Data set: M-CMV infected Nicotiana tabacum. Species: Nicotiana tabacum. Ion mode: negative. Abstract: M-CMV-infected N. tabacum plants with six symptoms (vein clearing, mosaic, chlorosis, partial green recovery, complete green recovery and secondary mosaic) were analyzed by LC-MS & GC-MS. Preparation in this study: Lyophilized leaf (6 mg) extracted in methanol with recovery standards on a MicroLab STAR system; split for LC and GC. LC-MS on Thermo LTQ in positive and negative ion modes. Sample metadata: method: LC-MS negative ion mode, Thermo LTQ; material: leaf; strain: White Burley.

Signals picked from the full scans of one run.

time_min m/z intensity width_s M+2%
2.60 404.4 5.4e2 6 -
2.61 90.2 3.2e3 19 -
2.61 214.2 1.9e3 3 -
2.61 207.1 1.4e3 4 -
2.61 215.1 9.7e2 4 -
2.61 553.2 7.8e2 2 -
2.61 276.1 5.4e2 4 -
2.62 429.3 7.4e2 4 -
2.62 414.7 5.2e2 3 -
2.63 371.2 4.5e3 2 -
2.63 351.1 9.8e2 2 -
2.63 257.2 7.9e2 3 -
2.63 364.5 5.9e2 8 -
2.64 342.2 3.0e3 2 -
2.64 354.9 1.0e3 4 -
2.64 523.3 6.7e2 3 -
2.64 518.2 5.2e2 3 -
2.64 252.1 5.2e2 5 -
2.64 354.5 1.9e3 5 -
2.64 311.0 1.7e3 2 -
2.64 463.1 1.1e3 2 -
2.64 258.9 8.6e2 17 -
2.64 370.5 8.4e2 4 -
2.64 436.5 5.8e2 10 -
2.65 435.3 1.1e3 4 -
2.65 335.1 8.3e2 3 -
2.65 409.2 5.7e2 6 -
2.65 258.2 5.4e2 4 -
2.66 272.5 7.1e2 3 -
2.66 306.7 5.1e2 4 -
2.66 314.2 5.0e2 9 -
2.67 467.2 3.2e3 2 -
2.67 127.1 3.1e3 25 -
2.67 365.2 2.9e3 3 -
2.68 250.8 2.0e3 20 -
2.68 192.2 1.7e3 8 -
2.68 341.1 1.2e3 2 -
2.68 481.2 1.0e3 7 -
2.69 465.2 1.5e3 3 -
2.69 407.2 1.0e3 3 -
2.69 517.1 9.8e2 6 -
2.69 385.3 5.6e2 4 -
2.69 324.2 5.4e2 7 -
2.69 408.3 5.1e2 2 -
2.69 431.3 1.6e3 3 -
2.69 266.9 8.1e2 15 -
2.70 258.5 9.6e2 5 -
2.70 619.1 9.1e2 2 -
2.70 458.4 7.4e2 4 -
2.70 437.2 7.2e2 3 -
2.71 305.1 2.0e3 2 -
2.71 235.2 1.8e3 3 -
2.71 271.1 1.3e3 2 -
2.72 415.1 2.0e3 3 -
2.72 86.3 1.6e3 12 -
2.72 316.1 6.2e2 6 -
2.73 417.4 1.1e3 6 -
2.73 345.2 9.8e2 3 -
2.74 450.1 3.0e3 2 13
2.74 317.3 8.4e2 5 -
2.74 397.0 6.1e2 5 -
2.74 670.4 5.3e2 5 -
2.74 350.6 5.0e2 7 -
2.75 367.2 3.4e3 2 -
2.75 243.1 1.5e3 3 -
2.75 339.1 5.0e2 5 -
2.75 228.2 1.0e3 16 -
2.75 351.3 6.2e2 3 -
2.76 347.1 1.5e3 3 -
2.76 486.5 7.3e2 5 -
2.76 272.3 5.9e2 11 -
2.77 501.0 2.2e3 4 -
2.77 236.4 2.0e3 2 -
2.77 449.1 8.5e2 5 -
2.77 303.2 6.0e2 2 -
2.78 221.0 8.6e2 13 -
2.78 494.2 6.9e2 4 -
2.79 388.3 1.2e3 4 -
2.79 441.2 1.2e3 3 -
2.79 549.2 1.1e3 3 -
2.80 395.1 2.0e3 2 -
2.80 462.5 7.5e2 2 -
2.81 697.0 4.8e3 2 15
2.81 329.2 2.1e3 4 -
2.81 293.1 1.3e3 3 -
2.81 515.1 8.0e2 4 -
2.81 535.2 5.2e2 8 -
2.82 203.1 2.9e3 5 -
2.82 425.3 5.2e2 5 -
2.83 453.3 1.9e3 4 15
2.83 425.0 8.7e2 6 -
2.84 389.1 1.4e3 3 -
2.84 401.1 1.3e3 3 -
2.84 394.4 6.3e2 5 -
2.84 265.1 6.1e2 9 -
2.85 90.3 2.7e3 4 -
2.85 248.1 6.3e2 6 -
2.85 254.5 2.2e3 49 -
2.85 807.2 2.2e3 2 -
2.85 395.1 2.0e3 3 -
